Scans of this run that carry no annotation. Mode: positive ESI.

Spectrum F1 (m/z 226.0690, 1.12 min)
**Vs above 60% of base peak** 158.0812
**S 25-60%** 194.0450
**M 5-25%** 86.0614, 90.9486, 90.9772, 98.9768, 116.9875, 134.9980, 158.9985, 159.0868, 163.9422, 174.9707, 177.0097, 181.9534
**W below 5%** 113.9650, 166.0509, 184.9710, 203.9404

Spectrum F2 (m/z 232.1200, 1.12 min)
**Vs above 60% of base peak** 87.0446
**S 25-60%** 172.0968
**M 5-25%** 88.0479, 171.0674, 173.1024, 177.0547
**W below 5%** 85.0295, 86.0614, 112.0769, 130.0876, 145.0295, 188.0945

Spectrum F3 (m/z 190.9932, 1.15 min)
**Vs above 60% of base peak** 87.0446
**S 25-60%** 105.9633, 116.9664, 130.0863, 139.9821, 167.9769
**M 5-25%** 88.0479, 107.9602, 121.9662, 123.9646, 131.0899, 133.0649, 167.9645, 168.9805, 169.0397, 173.0809
**W below 5%** 101.0610, 149.9547

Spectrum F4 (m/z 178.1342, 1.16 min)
**Vs above 60% of base peak** 178.1363
**M 5-25%** 91.0555, 119.0493, 155.9751, 172.9525, 174.9871
**W below 5%** 88.0229, 95.0862, 113.9649, 116.0718, 128.9521, 131.9755, 132.9605, 133.9449, 144.9832, 146.9624, 153.9575, 154.9426

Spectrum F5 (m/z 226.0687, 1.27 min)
**Vs above 60% of base peak** 158.0811
**M 5-25%** 86.0610, 90.9771, 159.0862, 163.9422, 181.9535, 203.9409
**W below 5%** 87.0454, 113.9649, 128.9518, 146.9622, 174.9707, 184.9709, 185.9282, 186.9575, 194.0460, 208.9450, 226.0706

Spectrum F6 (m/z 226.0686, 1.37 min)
**Vs above 60% of base peak** 158.0812
**M 5-25%** 90.9771, 159.0862, 163.9400, 181.9530, 184.9712
**W below 5%** 86.0611, 90.9490, 95.0865, 103.0766, 108.9594, 113.9648, 128.9519, 146.9631, 186.9582, 192.9129, 203.9392, 226.0725

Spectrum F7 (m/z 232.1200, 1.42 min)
**Vs above 60% of base peak** 87.0446
**S 25-60%** 172.0968
**M 5-25%** 173.1026, 177.0549
**W below 5%** 84.9609, 85.0296, 86.0614, 88.0484, 101.0610, 130.0878, 158.0825, 171.0676, 188.0943

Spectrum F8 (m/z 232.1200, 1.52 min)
**Vs above 60% of base peak** 87.0446
**S 25-60%** 172.0968
**M 5-25%** 173.1005, 177.0548
**W below 5%** 86.0604, 88.0479, 100.0768, 112.0770, 130.0867, 171.0670, 188.0942

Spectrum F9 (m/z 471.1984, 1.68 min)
**Vs above 60% of base peak** 172.0968
**S 25-60%** 87.0445, 254.1001
**M 5-25%** 194.0810, 240.0858, 255.1056
**W below 5%** 148.0712, 158.0827, 173.1010

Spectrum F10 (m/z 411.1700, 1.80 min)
**Vs above 60% of base peak** 411.1680
**M 5-25%** 367.2007
**W below 5%** 76.9842, 84.8665, 87.0452, 188.0932, 225.2303, 301.1449, 345.1709

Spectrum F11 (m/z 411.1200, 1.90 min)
**Vs above 60% of base peak** 248.0570
**S 25-60%** 188.0936, 249.0602, 266.9851
**M 5-25%** 87.0453, 185.0456, 267.9930, 287.8424

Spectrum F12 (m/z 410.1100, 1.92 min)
**Vs above 60% of base peak** 410.1057
**S 25-60%** 248.0528
**M 5-25%** 185.0423, 266.9822
**W below 5%** 177.0569, 203.0546, 224.9766, 248.0295, 249.0596, 267.9923, 284.9955, 289.9919, 301.1465, 308.9948, 334.0062, 344.9977, 393.0223, 394.0229

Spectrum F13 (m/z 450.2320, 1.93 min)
**Vs above 60% of base peak** 155.0702, 433.2060
**S 25-60%** 266.9826, 287.0550, 288.0587, 344.9928
**M 5-25%** 111.0453, 156.0752, 173.0814, 177.0562, 217.1106, 289.0648, 309.0000, 363.0081, 389.1863, 434.2182
**W below 5%** 147.0449, 269.8755

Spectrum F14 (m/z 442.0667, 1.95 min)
**Vs above 60% of base peak** 270.0288, 294.0283, 312.0386, 396.0601
**S 25-60%** 237.0282, 336.0384, 414.0689
**M 5-25%** 87.0451, 172.0986, 219.0206, 252.0217, 254.0360, 288.0441, 295.0349, 324.0444, 354.0569, 378.0566, 397.0684

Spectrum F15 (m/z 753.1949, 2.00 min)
**Vs above 60% of base peak** 380.0951
**M 5-25%** 185.0420, 218.0424, 381.0985
**W below 5%** 200.0347, 203.0525, 231.0475, 382.1003, 396.0900, 397.0940

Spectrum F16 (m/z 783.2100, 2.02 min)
**Vs above 60% of base peak** 380.0950, 410.1056
**S 25-60%** 185.0420, 426.1005
**M 5-25%** 203.0527, 218.0425, 231.0472, 248.0529, 381.0981, 409.1858, 411.1093, 427.1027, 443.0165
**W below 5%** 166.0524, 191.0555, 234.9944, 396.0977, 409.1163

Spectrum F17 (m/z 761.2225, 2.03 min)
**Vs above 60% of base peak** 178.0499
**S 25-60%** 196.0604, 208.0603
**M 5-25%** 150.0569, 166.0523, 179.0532, 194.0446, 197.0667, 224.0553, 226.0710, 242.0697
**W below 5%** 180.0661, 181.0384, 209.0637, 212.0586, 225.0635, 447.3540

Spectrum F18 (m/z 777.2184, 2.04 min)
**Vs above 60% of base peak** 166.0499, 194.0448, 196.0605, 224.0553
**S 25-60%** 212.0553
**M 5-25%** 137.0472, 153.0543, 167.0534, 181.0369, 195.0484, 197.0639, 225.0590, 242.0657
**W below 5%** 95.0496, 110.0603, 123.0443, 138.0551, 213.0588

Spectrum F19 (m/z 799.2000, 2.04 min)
**Vs above 60% of base peak** 185.0421, 426.1004
**S 25-60%** 231.0475
**M 5-25%** 186.0455, 191.0552, 203.0525, 396.0901, 427.1037
**W below 5%** 166.0498, 209.9846, 218.0424, 232.0504, 239.9953, 246.0373, 266.9819, 291.9899, 409.0973, 428.1073

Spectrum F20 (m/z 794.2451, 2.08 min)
**Vs above 60% of base peak** 224.0553
**S 25-60%** 196.0604, 242.0658
**M 5-25%** 166.0499, 181.0395, 194.0478, 197.0639, 212.0554, 225.0595, 243.0686
**W below 5%** 85.0299, 97.0294, 137.0488, 153.0544, 168.0671, 213.0601, 224.0248, 242.0428

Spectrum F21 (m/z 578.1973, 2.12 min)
**Vs above 60% of base peak** 203.0815
**S 25-60%** 157.0761, 342.1446
**M 5-25%** 130.0668, 140.0706, 204.0850, 214.0711, 325.1178, 343.1480
**W below 5%** 138.0571, 145.0781, 150.0571, 158.0797, 196.0608, 203.0554, 267.1123, 326.1223, 578.1991

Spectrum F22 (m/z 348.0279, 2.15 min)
**Vs above 60% of base peak** 209.9849
**S 25-60%** 181.9900, 239.9957, 255.9903, 265.9746
**M 5-25%** 151.9793, 200.0007, 210.9879, 212.0008, 212.9850, 221.9846, 225.9798, 237.9796, 256.9921, 283.9854, 285.9906, 307.0008, 325.0120

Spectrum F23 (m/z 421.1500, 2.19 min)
**Vs above 60% of base peak** 196.0604, 224.0553
**M 5-25%** 137.0489, 153.0565, 181.0368, 197.0638, 225.0594, 242.0659
**W below 5%** 85.0296, 87.0452, 97.0295, 153.0437, 164.0358, 168.0679, 182.0420, 224.0248, 243.0735

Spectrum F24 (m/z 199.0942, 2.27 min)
**Vs above 60% of base peak** 128.9509, 146.9614
**S 25-60%** 125.0027, 135.9454, 153.9560, 158.9636, 199.0941
**M 5-25%** 88.9698, 100.0761, 106.9930, 114.9732, 125.9628, 131.9756, 148.9789, 155.9766, 158.0051, 176.9746, 177.9589

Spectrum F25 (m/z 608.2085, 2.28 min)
**Vs above 60% of base peak** 203.0815
**S 25-60%** 157.0761
**M 5-25%** 170.0812, 204.0853, 355.1287, 372.1555
**W below 5%** 130.0669, 155.0595, 158.0820, 168.0672, 171.0869, 244.0836, 295.1106, 296.1148, 297.1284, 309.1269, 356.1368, 373.1651

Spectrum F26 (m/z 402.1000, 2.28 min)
**Vs above 60% of base peak** 166.0522, 177.0546, 194.0448
**M 5-25%** 91.0556, 138.0562, 145.0304, 178.0504, 193.0890, 195.0508, 196.0634, 224.0589
**W below 5%** 87.0452, 95.0504, 123.0452, 146.0327, 178.0619, 181.0385, 212.0585

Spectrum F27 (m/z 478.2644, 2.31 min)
**Vs above 60% of base peak** 209.0809
**S 25-60%** 149.0598, 177.0572, 181.0859
**M 5-25%** 93.0349, 121.0653, 125.0614, 153.0931
**W below 5%** 75.0451, 80.9495, 93.0708, 106.0423, 108.0738, 151.0770, 191.0726, 210.0905, 266.8820, 433.2122

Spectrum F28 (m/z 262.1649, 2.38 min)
**Vs above 60% of base peak** 84.9603
**S 25-60%** 102.9706, 158.0812
**M 5-25%** 87.0456, 120.9811, 172.0969
**W below 5%** 85.0297, 97.0294, 111.0455, 138.9930, 155.0724, 156.0754, 159.0868, 166.0513, 173.0833, 174.9715, 209.9875, 234.9931

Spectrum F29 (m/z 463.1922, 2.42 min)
**Vs above 60% of base peak** 196.0604
**M 5-25%** 153.0567, 181.0368, 197.0638, 224.0555, 225.0627, 256.0861
**W below 5%** 97.0300, 137.0488, 154.0599, 164.0360, 166.0515, 196.0356, 226.0684, 238.0740, 387.1220, 447.3534

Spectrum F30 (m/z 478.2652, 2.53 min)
**Vs above 60% of base peak** 209.0810
**S 25-60%** 149.0598, 177.0572, 181.0861
**M 5-25%** 125.0610, 153.0932
**W below 5%** 89.9244, 93.0351, 97.9917, 121.0659, 145.0303, 151.0763, 155.0728, 209.0514, 313.6867

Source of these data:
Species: Zea mays
MS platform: Q-Exactive
Method: Q-Exactive LC-MS/MS
Study: 3D-Maize I
